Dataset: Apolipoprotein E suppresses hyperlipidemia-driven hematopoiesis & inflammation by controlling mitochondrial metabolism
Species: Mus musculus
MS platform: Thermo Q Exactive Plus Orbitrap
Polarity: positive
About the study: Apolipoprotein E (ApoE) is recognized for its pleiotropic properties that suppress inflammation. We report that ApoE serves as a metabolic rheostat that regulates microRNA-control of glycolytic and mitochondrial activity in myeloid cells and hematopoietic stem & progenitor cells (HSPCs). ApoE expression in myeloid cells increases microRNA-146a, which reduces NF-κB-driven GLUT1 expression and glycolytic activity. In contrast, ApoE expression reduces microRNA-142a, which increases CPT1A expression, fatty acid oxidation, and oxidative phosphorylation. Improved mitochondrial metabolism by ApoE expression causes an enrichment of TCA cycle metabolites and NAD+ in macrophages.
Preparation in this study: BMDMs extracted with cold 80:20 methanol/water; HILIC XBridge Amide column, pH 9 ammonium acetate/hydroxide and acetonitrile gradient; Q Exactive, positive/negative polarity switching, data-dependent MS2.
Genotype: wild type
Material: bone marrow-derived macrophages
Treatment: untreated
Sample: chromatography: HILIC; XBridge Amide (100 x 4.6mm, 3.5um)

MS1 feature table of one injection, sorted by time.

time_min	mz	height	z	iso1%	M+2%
5.84	700.2166	2.2e5	3	88	-
5.84	662.8187	2.2e5	-	-	-
5.84	695.2141	2.2e5	3	117	-
5.84	705.2201	2.2e5	-	-	-
5.84	684.8295	2.2e5	-	-	-
5.84	667.5211	2.2e5	-	-	-
5.84	654.3140	2.1e5	-	-	-
5.84	658.4146	2.0e5	2	72	-
5.84	632.0994	2.0e5	-	-	-
5.84	671.9233	2.0e5	-	-	-
5.84	645.5085	2.0e5	-	-	-
5.84	671.7234	1.9e5	-	-	-
5.84	719.8933	1.9e5	-	-	-
5.84	665.8626	1.8e5	3	187	-
5.84	709.9989	1.8e5	3	103	-
5.84	641.1048	1.8e5	-	-	-
5.84	671.6218	1.8e5	-	-	-
5.84	695.6584	1.8e5	-	-	-
5.84	649.9109	1.8e5	-	-	-
5.84	715.0047	1.7e5	-	-	-
5.84	649.5087	1.7e5	2	61	-
5.84	670.7553	1.6e5	3	148	-
5.84	693.9340	1.6e5	-	-	-
5.84	636.5015	1.6e5	-	-	-
5.84	672.0239	1.5e5	-	-	-
5.84	710.1112	1.5e5	3	75	-
5.84	645.1068	1.4e5	-	-	-
5.84	705.1079	1.4e5	3	119	-
5.84	676.3257	1.4e5	-	-	-
5.84	724.8995	1.4e5	-	-	-
5.84	680.6224	1.4e5	-	-	-
5.84	685.9870	1.4e5	-	-	-
5.84	690.3209	1.4e5	-	-	-
5.84	690.8788	1.4e5	-	-	-
5.84	729.6786	1.3e5	-	-	-
5.84	641.2047	1.3e5	-	-	-
5.84	720.0052	1.3e5	-	-	-
5.84	689.2324	1.3e5	-	-	-
5.84	667.1206	1.3e5	-	-	-
5.84	689.3330	1.3e5	-	-	-
